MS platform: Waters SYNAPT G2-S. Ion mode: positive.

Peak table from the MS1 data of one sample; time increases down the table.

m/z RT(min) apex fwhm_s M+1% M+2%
251.185 7.66 7.5e2 8 - -
239.087 7.72 1.8e4 9 8 1
217.104 7.72 7.5e3 9 9 -
173.076 7.72 6.4e3 9 8 -
155.065 7.72 2.5e3 9 - -
111.038 7.72 9.5e2 11 - -
255.061 7.72 5.7e2 11 - -
229.139 7.81 1.0e4 15 8 -
243.118 7.81 7.2e2 13 - -
158.186 7.81 4.8e2 9 - -
227.056 7.99 6.1e2 7 - -
72.930 8.01 8.2e2 47 - -
413.274 8.02 5.2e2 28 - -
185.111 8.04 5.0e3 6 9 -
280.097 8.04 1.3e3 142 - -
236.165 8.09 2.0e3 20 - -
257.135 8.12 1.2e4 7 17 -
104.064 8.12 6.3e2 19 - -
177.123 8.22 1.4e3 8 - -
191.139 8.22 1.0e3 65 - -
309.229 8.22 5.9e2 6 - -
126.965 8.22 4.9e2 42 - -
331.212 8.24 8.5e3 9 13 -
255.119 8.24 2.5e3 7 17 -
347.184 8.24 7.3e2 6 - -
179.102 8.28 9.3e2 6 - -
329.196 8.34 1.5e3 9 - -
171.145 8.36 9.2e2 10 - -
235.044 8.36 5.7e2 11 - -
161.091 8.37 1.6e3 9 15 -
133.059 8.37 6.3e2 6 - -
233.077 8.42 1.4e4 7 12 -
149.054 8.42 5.4e3 7 10 -
105.026 8.42 1.5e3 7 - -
118.058 8.42 7.0e2 7 - -
301.077 8.44 6.4e2 60 - -
288.221 8.54 1.8e6 9 - -
289.222 8.54 9.1e5 9 12 1
229.141 8.54 1.6e5 9 10 1
85.021 8.54 7.8e4 7 4 -
597.428 8.54 1.6e4 7 - -
127.106 8.54 1.0e4 7 - -
310.201 8.54 9.0e3 11 15 -
144.096 8.54 7.8e3 7 5 -
288.811 8.54 7.7e3 7 - -
60.074 8.54 3.5e3 7 - -
372.175 8.54 2.6e3 7 - -
288.681 8.54 2.5e3 7 - -
288.566 8.54 1.3e3 7 - -
109.094 8.54 8.5e2 13 - -
251.124 8.57 6.9e3 13 14 -
232.987 8.63 2.2e3 7 - -
234.984 8.63 1.6e3 13 - -
170.992 8.63 8.6e2 7 - -
213.107 8.66 8.5e2 9 - -
252.025 8.66 7.5e2 31 - -
267.099 8.66 7.0e2 34 - -
326.176 8.73 1.0e3 31 - -
192.155 8.73 6.5e2 22 - -
367.274 8.73 5.8e2 17 - -
389.257 8.76 1.3e3 9 26 -
315.180 8.79 1.0e4 9 11 -
331.153 8.79 6.0e2 9 - -
281.053 8.79 5.4e2 29 - -
99.961 8.79 5.2e2 9 - -
239.087 8.85 1.0e3 52 - -
174.008 8.85 5.3e2 19 - -
89.933 8.85 4.9e2 35 - -
137.036 8.88 6.0e3 24 - -
76.998 8.88 1.0e3 22 - -
178.064 8.88 7.1e2 28 - -
194.114 8.88 6.6e2 17 - -
200.141 8.88 6.3e2 31 - -
151.052 8.91 6.3e2 29 - -
138.038 8.96 7.0e2 28 - -
235.045 8.96 6.3e2 25 - -
126.965 8.96 5.5e2 26 - -
313.164 8.98 2.4e3 9 - -
173.161 8.98 1.1e3 7 - -
173.075 8.98 6.5e2 79 - -
137.982 9.04 2.1e3 105 - -
208.167 9.06 5.5e2 7 - -
236.165 9.10 5.3e2 11 - -
171.145 9.12 5.0e2 25 - -
130.961 9.16 6.3e2 55 - -
236.162 9.18 6.0e2 9 - -
268.966 9.20 4.1e3 7 - -
270.963 9.20 4.0e3 7 - -
206.971 9.20 9.9e2 7 - -
144.976 9.20 8.3e2 10 - -
142.961 9.20 5.3e2 13 - -
299.111 9.25 2.1e3 8 14 -
163.034 9.25 4.8e2 6 - -
96.954 9.27 4.4e3 110 4 -
285.132 9.33 7.0e2 6 - -
373.226 9.36 2.2e3 9 - -
104.002 9.38 6.0e2 43 - -
184.881 9.38 5.1e2 34 - -
213.143 9.41 2.1e4 8 11 -
218.151 9.50 9.0e2 8 - -
261.109 9.52 3.6e4 7 12 -
163.070 9.52 1.9e3 14 14 -
105.027 9.52 1.5e3 12 - -
118.059 9.52 1.0e3 7 - -
277.083 9.52 7.2e2 13 - -
199.177 9.52 5.9e2 7 - -
243.158 9.60 8.1e2 7 - -
371.208 9.60 6.2e2 9 - -
283.152 9.63 1.2e3 10 - -
308.209 9.63 9.0e2 21 - -
227.122 9.63 8.7e2 10 - -
115.958 9.68 8.4e2 13 - -
149.018 9.68 5.7e2 12 - -
250.176 9.72 2.9e3 9 19 -
193.155 9.72 6.7e2 6 - -
192.135 9.74 2.3e3 5 - -
192.155 9.74 6.9e2 17 - -
112.950 9.74 6.8e2 5 - -
241.881 9.74 6.1e2 17 - -
301.076 9.78 8.4e2 38 - -
194.113 9.78 4.9e2 11 - -
259.093 9.80 1.7e3 7 - -
181.118 9.80 9.9e2 8 - -
297.217 9.80 5.9e2 8 - -
381.257 9.82 5.2e3 7 19 -
240.230 9.82 4.9e3 6 - -
365.282 9.82 3.7e3 7 - -
343.299 9.82 1.5e3 6 - -
365.174 9.82 8.9e2 7 - -
350.257 9.82 6.9e2 17 - -
289.179 9.92 2.1e3 6 21 -
288.291 9.92 1.6e3 5 - -
249.183 9.92 1.6e3 4 - -
215.123 9.92 1.1e3 89 - -
200.233 9.92 1.0e3 6 - -
231.172 9.92 5.2e2 8 - -
158.149 9.94 5.8e3 5 9 -
244.262 9.94 2.1e3 5 21 -
305.152 9.94 1.2e3 6 - -
325.214 9.96 1.9e3 8 15 -
102.084 9.96 5.5e2 4 - -
365.210 9.98 2.4e3 4 22 -
381.185 9.98 1.1e3 7 - -
195.135 9.98 4.8e2 6 - -
225.146 10.00 7.7e2 4 - -
288.290 10.04 5.6e3 7 13 -
214.250 10.04 2.3e3 7 20 -
230.246 10.06 3.7e3 7 - -
271.188 10.06 2.7e3 7 - -
172.165 10.06 2.4e3 7 10 -
244.262 10.06 2.4e3 7 - -
344.283 10.06 2.3e3 6 - -
627.243 10.06 1.1e3 6 - -
611.268 10.06 1.1e3 9 - -
304.287 10.06 7.1e2 8 - -
221.149 10.06 5.2e2 8 - -
228.266 10.11 1.9e3 8 - -
425.145 10.14 3.0e4 8 - -
409.170 10.14 1.6e4 8 - -
105.063 10.14 2.7e3 9 - -
191.139 10.14 1.3e3 46 24 -
219.135 10.14 6.6e2 8 - -
299.185 10.17 2.0e3 5 - -
255.155 10.17 1.6e3 9 - -
171.132 10.17 1.3e3 5 - -
395.174 10.23 1.6e3 5 15 -
411.149 10.23 1.3e3 8 - -
373.190 10.23 1.1e3 6 37 -
257.117 10.23 9.0e2 5 - -
173.074 10.24 7.2e2 15 - -
281.102 10.30 6.4e2 6 - -
149.018 10.32 7.4e3 7 7 -
245.077 10.32 7.1e3 7 - -
163.034 10.32 1.5e3 7 - -
121.022 10.32 9.7e2 7 - -
209.150 10.32 8.4e2 11 - -
307.135 10.32 6.8e2 8 - -
267.158 10.35 1.0e3 6 - -
172.165 10.35 6.8e2 10 - -
351.260 10.35 6.8e2 25 - -
255.156 10.37 7.0e2 4 - -
249.183 10.38 9.2e2 5 - -
269.172 10.38 9.1e2 5 - -
299.185 10.38 8.7e2 5 - -
252.995 10.40 1.7e3 9 - -
352.990 10.40 9.6e2 8 - -
249.185 10.40 7.9e2 13 - -
419.180 10.40 5.8e2 10 - -
231.172 10.40 5.0e2 7 - -
376.265 10.43 9.2e3 6 27 -
348.994 10.43 4.0e3 7 - -
350.991 10.43 3.6e3 7 - -
174.987 10.43 3.6e3 7 - -
250.999 10.43 3.0e3 7 - -
98.977 10.43 2.9e3 7 - -
252.997 10.43 2.3e3 10 - -
398.249 10.43 2.0e3 6 - -
460.204 10.43 2.0e3 7 26 -
476.180 10.43 1.9e3 6 - -
327.010 10.43 1.5e3 6 - -
